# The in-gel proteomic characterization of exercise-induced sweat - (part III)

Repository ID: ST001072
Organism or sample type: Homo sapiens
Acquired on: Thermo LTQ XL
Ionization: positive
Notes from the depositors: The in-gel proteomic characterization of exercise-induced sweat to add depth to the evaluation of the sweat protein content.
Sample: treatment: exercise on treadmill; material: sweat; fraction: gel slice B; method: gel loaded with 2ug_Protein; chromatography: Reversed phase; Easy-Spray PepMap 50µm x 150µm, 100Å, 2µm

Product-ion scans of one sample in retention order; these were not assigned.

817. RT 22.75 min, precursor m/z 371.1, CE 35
129.0 3
147.0 3
259.0 6
281.1 3
282.0 3
283.1 3
329.9 3
352.8 17
355.1 100

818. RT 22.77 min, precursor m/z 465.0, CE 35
256.1 3
347.8 4
350.8 6
370.9 3
389.1 2
418.9 4
420.8 2
423.9 5
428.0 3
428.9 3
445.0 100
446.9 42
448.0 9
455.5 3

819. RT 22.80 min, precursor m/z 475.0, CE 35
178.0 6
248.2 2
262.1 3
266.0 20
295.9 24
296.9 6
297.9 14
307.3 3
323.4 4
325.0 2
338.9 3
361.0 5
362.3 3
366.0 6
368.1 5
379.2 2
381.0 5
413.1 5
415.2 5
416.0 2
428.1 4
429.0 6
430.0 4
430.9 7
433.8 4
438.8 7
440.1 3
446.9 4
450.1 4
455.0 6
456.4 25
457.2 67
458.0 100
463.0 2
465.0 7
466.0 3

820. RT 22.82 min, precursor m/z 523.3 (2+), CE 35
238.0 9
282.0 7
297.2 9
376.4 8
379.6 22
389.8 8
404.7 10
405.9 14
409.0 18
414.3 100
415.0 38
423.3 62
423.9 9
427.0 8
428.8 10
429.8 10
460.0 22
465.0 10
476.9 8
478.9 13
485.0 8
485.9 10
487.1 13
496.4 9
499.5 8
503.0 21
504.8 95
505.7 63
506.7 8
507.8 16
513.6 32
514.4 26
590.4 23
758.5 20
759.6 12
845.6 19

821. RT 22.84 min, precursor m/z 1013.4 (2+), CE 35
291.3 11
620.3 25
760.3 16
767.5 12
768.6 13
792.1 29
845.5 13
884.0 14
892.3 36
896.6 100
899.3 12
909.8 14
931.0 14
955.2 14
967.8 30
978.6 19
985.6 22
989.3 13
993.5 11
995.2 28
996.7 60
1055.3 14
1095.7 14
1113.5 13
1138.6 17
1243.1 17
1266.7 25
1406.5 28
1407.4 13
1565.9 19
1582.7 49
1583.7 29
1683.0 14
1702.0 13
1736.7 48
1757.5 19

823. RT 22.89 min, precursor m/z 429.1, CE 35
318.9 4
341.1 100
358.5 9
410.8 7

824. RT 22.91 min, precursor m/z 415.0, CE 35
301.1 3
327.0 100
344.9 10
369.1 3
396.5 4
397.1 11
399.2 3
405.9 3

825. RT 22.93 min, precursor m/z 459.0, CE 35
250.1 6
329.0 2
331.1 7
338.4 5
339.1 30
345.1 3
349.2 3
350.2 3
352.1 10
364.9 9
368.0 4
371.0 3
383.0 100
413.0 3
422.8 3
425.1 2
429.0 3
440.3 6
441.0 39
442.1 33
449.5 6
450.7 5
458.8 3

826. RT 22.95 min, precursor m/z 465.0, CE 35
255.9 3
330.1 3
332.1 2
350.9 4
371.0 6
389.0 2
418.9 3
421.0 3
428.2 2
429.1 3
435.5 2
445.1 100
447.0 44
448.0 7
456.5 2
464.8 3

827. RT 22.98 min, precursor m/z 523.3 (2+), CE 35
284.3 7
379.8 12
389.3 5
405.5 7
406.2 11
409.1 13
414.3 81
415.0 16
423.2 20
423.9 10
428.9 10
429.9 7
447.0 8
448.1 4
452.0 5
460.1 8
463.9 6
477.2 8
481.7 5
487.1 22
489.5 6
490.4 6
496.5 7
503.0 27
503.9 10
504.6 7
505.3 100
506.1 13
513.6 15
514.4 11
590.5 8
599.7 5
614.8 7
631.5 5
758.5 17
845.7 10

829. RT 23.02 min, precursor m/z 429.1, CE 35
319.0 5
341.0 100
357.8 2
358.8 10
410.8 9

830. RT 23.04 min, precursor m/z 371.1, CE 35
129.0 2
146.9 4
259.1 3
281.2 3
282.4 3
352.9 17
354.1 4
355.1 100

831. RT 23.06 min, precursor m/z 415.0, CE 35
327.1 100
344.8 9
396.8 15
397.9 2
399.1 5
414.8 2

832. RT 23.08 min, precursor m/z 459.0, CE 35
250.2 3
331.0 6
338.9 30
349.9 4
352.1 8
365.0 6
365.9 6
383.0 100
413.1 3
421.0 2
423.0 3
439.1 2
440.3 7
441.0 32
442.0 23
449.8 5
459.0 2

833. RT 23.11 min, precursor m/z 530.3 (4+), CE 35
248.9 4
321.3 9
342.3 6
378.8 14
416.1 11
449.2 5
454.1 5
471.0 5
471.9 5
473.8 6
475.4 4
483.9 10
485.7 7
487.2 4
489.0 4
493.1 4
493.9 6
494.8 5
498.3 21
502.3 100
503.2 4
508.5 13
510.1 22
511.2 19
512.0 49
513.1 19
518.2 7
521.3 6
529.9 5
551.2 47
594.4 12
631.2 16
636.8 31
637.4 15
654.5 6
669.1 25

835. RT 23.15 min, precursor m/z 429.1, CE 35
319.0 5
341.0 100
357.8 2
358.7 8
411.0 8

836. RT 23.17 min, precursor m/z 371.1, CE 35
129.0 2
147.0 3
240.3 2
259.1 3
282.2 4
283.2 2
330.0 3
335.2 2
352.9 21
354.5 11
355.1 100

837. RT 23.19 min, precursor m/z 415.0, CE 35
301.0 2
326.9 100
344.2 4
345.0 6
378.8 3
397.0 10
399.1 5
405.7 4

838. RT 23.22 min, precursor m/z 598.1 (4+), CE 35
321.2 6
322.0 6
378.9 21
422.9 6
433.4 5
483.7 24
485.0 20
499.8 5
504.0 10
511.5 7
538.6 8
545.5 21
551.4 100
554.2 8
562.1 13
565.1 8
566.0 5
566.9 6
568.9 13
569.5 89
570.2 42
578.0 6
579.8 33
580.7 24
588.7 14
637.0 17
707.1 23
739.4 17
740.1 7
745.2 8
759.8 5
760.5 11
809.3 5
818.0 26
825.3 6
875.7 8

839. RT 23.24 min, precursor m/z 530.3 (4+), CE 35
342.3 8
378.8 8
395.6 6
413.4 8
416.0 9
445.1 10
456.2 10
466.9 11
470.7 7
472.0 7
473.6 7
478.3 6
483.6 9
484.5 9
485.7 12
489.0 10
493.1 21
493.9 22
502.2 100
502.8 11
509.1 7
510.0 37
511.2 26
512.0 67
513.1 45
518.1 22
521.0 19
551.2 70
551.9 8
576.9 7
594.1 16
631.4 16
637.1 68
669.4 30
681.6 9
730.3 19

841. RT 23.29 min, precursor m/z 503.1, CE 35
221.2 8
281.0 100
298.2 2
298.8 6
321.3 2
341.1 15
378.9 3
388.9 2
415.1 25
426.9 3
443.1 7
445.2 3
458.1 3
459.2 5
467.0 5
483.0 32
484.5 15
485.2 15
486.1 6
493.7 5

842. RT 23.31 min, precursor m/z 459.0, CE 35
250.0 4
331.1 8
336.3 2
338.3 3
339.1 36
340.9 2
345.0 6
349.0 3
352.1 5
362.1 2
364.9 8
382.9 100
400.0 6
404.0 2
414.6 3
423.2 5
427.5 3
430.1 2
440.5 16
441.1 29
442.2 19
443.7 3
450.2 2
458.8 4

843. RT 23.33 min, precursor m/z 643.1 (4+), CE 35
340.2 9
401.1 9
512.1 10
522.4 17
526.5 9
527.3 10
529.0 24
535.6 21
541.0 9
544.4 9
564.7 16
571.9 18
572.5 22
584.0 25
584.9 9
592.3 8
596.8 14
616.2 9
621.4 47
622.2 20
622.8 21
625.1 48
626.0 27
634.0 24
634.6 49
677.2 36
685.4 100
686.3 51
742.1 44
782.0 10
787.4 21
806.4 11
807.4 9
812.4 11
864.5 13
1070.6 17

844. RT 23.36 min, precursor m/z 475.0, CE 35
178.1 5
179.1 2
265.9 18
294.9 3
295.9 20
297.0 2
297.9 8
338.2 3
361.1 7
365.2 2
380.7 5
399.0 3
401.1 4
415.7 4
429.0 5
429.9 3
430.8 4
431.5 2
432.6 4
433.8 3
436.9 3
438.8 7
440.0 2
444.5 3
455.2 4
456.2 16
457.0 62
458.0 100
458.9 8
463.6 3
465.3 7
466.3 5

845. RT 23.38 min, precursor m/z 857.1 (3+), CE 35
517.3 20
588.9 11
597.2 16
622.2 16
646.9 13
738.7 31
742.0 12
743.0 24
775.5 16
782.1 27
783.6 11
806.6 38
812.8 35
815.2 14
821.3 12
837.8 18
839.0 97
842.3 18
845.8 68
914.4 18
969.6 35
978.8 100
1034.6 11
1043.1 97
1044.1 66
1107.1 21
1108.0 34
1163.1 27
1172.0 42
1181.1 23
1189.6 67
1190.5 41
1273.1 12
1342.6 11
1509.8 13
1881.6 14

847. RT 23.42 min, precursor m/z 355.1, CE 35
267.0 100
284.9 13
337.0 4
339.2 4

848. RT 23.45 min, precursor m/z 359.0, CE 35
175.0 7
244.9 4
265.0 2
268.1 7
269.0 12
270.0 24
271.1 12
287.1 3
313.0 2
314.5 2
315.1 2
317.2 2
318.0 3
327.0 6
340.4 11
341.0 100
341.9 5
343.0 3
350.8 2
358.9 7

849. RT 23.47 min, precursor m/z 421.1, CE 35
210.0 100
306.8 2
327.1 5
374.9 3
380.1 4
402.3 7
403.0 37
404.0 30
411.6 2

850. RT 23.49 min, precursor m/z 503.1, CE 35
221.1 7
265.1 6
281.0 100
298.7 7
321.2 3
341.1 13
388.9 3
415.1 30
427.1 4
443.0 8
445.1 5
466.4 2
472.4 2
483.1 34
484.3 5
485.0 17
486.2 3
492.6 3
493.8 5

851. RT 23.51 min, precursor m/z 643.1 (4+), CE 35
340.2 9
471.3 13
497.3 10
514.5 9
522.3 10
528.8 37
535.4 10
544.5 8
553.3 9
564.8 11
568.7 13
570.0 15
571.8 22
572.4 9
574.5 27
577.8 15
578.4 10
583.4 40
597.1 14
606.8 11
621.4 36
622.8 21
623.6 16
624.9 100
626.3 28
630.5 10
632.9 10
634.4 19
676.9 21
685.4 77
686.4 30
700.2 14
705.9 13
742.7 27
782.0 9
1070.7 18

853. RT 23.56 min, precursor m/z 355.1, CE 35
267.0 100
284.8 14
337.1 3
339.1 4

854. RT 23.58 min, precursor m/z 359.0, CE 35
175.1 3
187.0 2
265.0 2
268.1 7
269.0 20
270.0 21
271.1 8
285.8 3
287.0 2
288.0 5
311.4 3
313.0 2
315.1 3
317.9 2
323.0 5
327.0 9
331.0 3
341.0 100
342.2 7
343.1 3
358.8 7

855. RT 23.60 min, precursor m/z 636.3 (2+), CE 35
218.0 8
317.1 14
436.3 54
445.0 8
469.4 8
499.2 8
505.2 13
521.3 11
543.2 9
551.3 18
560.4 13
565.0 8
573.4 10
581.8 20
582.6 14
583.4 46
584.3 10
590.0 19
600.1 9
617.4 11
618.1 31
618.7 36
619.5 14
626.5 16
627.4 11
671.5 10
689.1 10
712.5 21
818.4 17
827.5 76
828.6 20
836.3 18
955.5 100
956.5 17
996.6 8
1054.6 35

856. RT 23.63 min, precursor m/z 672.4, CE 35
212.3 3
255.2 34
270.2 5
272.2 11
288.2 2
338.2 2
368.1 7
383.1 6
385.5 4
437.5 2
454.2 2
455.3 3
472.5 6
557.9 3
571.5 3
593.5 8
598.3 2
610.4 3
611.5 5
619.3 5
628.5 100
635.8 3
636.7 4
637.6 7
638.5 3
642.5 8
654.4 39
655.4 17

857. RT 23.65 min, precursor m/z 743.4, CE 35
254.2 4
255.2 27
271.7 3
272.3 15
273.9 2
320.1 17
326.1 3
337.1 10
341.2 3
355.3 4
359.3 6
367.3 2
368.3 5
383.2 2
385.3 6
408.2 4
409.2 2
426.3 3
427.3 3
434.2 3
436.3 17
444.3 3
454.2 9
472.3 12
571.4 6
663.3 2
664.4 7
681.6 5
699.5 58
707.6 5
708.5 4
713.5 10
724.9 14
725.6 100
726.6 16

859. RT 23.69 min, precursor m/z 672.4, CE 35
201.1 2
212.1 4
255.1 38
270.1 7
272.1 14
288.2 4
355.1 2
368.2 4
383.4 3
385.3 5
454.4 4
472.4 6
571.4 3
593.4 5
610.4 4
611.4 2
619.4 3
628.5 100
637.4 7
638.4 3
642.5 6
654.4 33
655.5 18

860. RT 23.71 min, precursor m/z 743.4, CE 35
254.3 5
255.1 26
271.6 3
272.3 16
292.0 2
320.2 18
323.3 4
326.2 3
336.7 5
337.3 13
341.3 4
355.3 4
359.1 5
368.3 3
385.2 7
408.2 3
409.2 3
426.3 5
427.3 3
434.0 2
436.2 18
454.2 12
455.4 2
472.3 9
554.5 2
571.3 6
654.5 3
664.5 4
681.6 7
699.5 53
701.4 2
707.5 7
708.5 5
713.6 9
725.4 100
726.6 15

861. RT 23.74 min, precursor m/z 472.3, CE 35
140.1 6
158.1 8
175.1 16
212.1 11
230.1 2
255.0 100
272.2 36
280.2 5
324.3 2
393.3 3
436.3 4
437.3 2
442.4 15
454.2 17
455.2 7

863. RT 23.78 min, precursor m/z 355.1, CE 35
267.1 100
284.9 12
336.9 5
338.5 2
339.2 4

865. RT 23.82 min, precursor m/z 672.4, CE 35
212.1 4
254.1 3
255.1 30
270.2 7
272.1 11
288.1 3
368.3 3
383.3 4
385.4 6
437.3 2
454.4 4
455.4 3
472.4 5
571.5 3
593.4 5
610.4 4
611.4 2
619.4 3
628.5 100
636.5 4
637.5 6
638.5 3
642.5 7
653.9 5
654.6 25
655.5 12
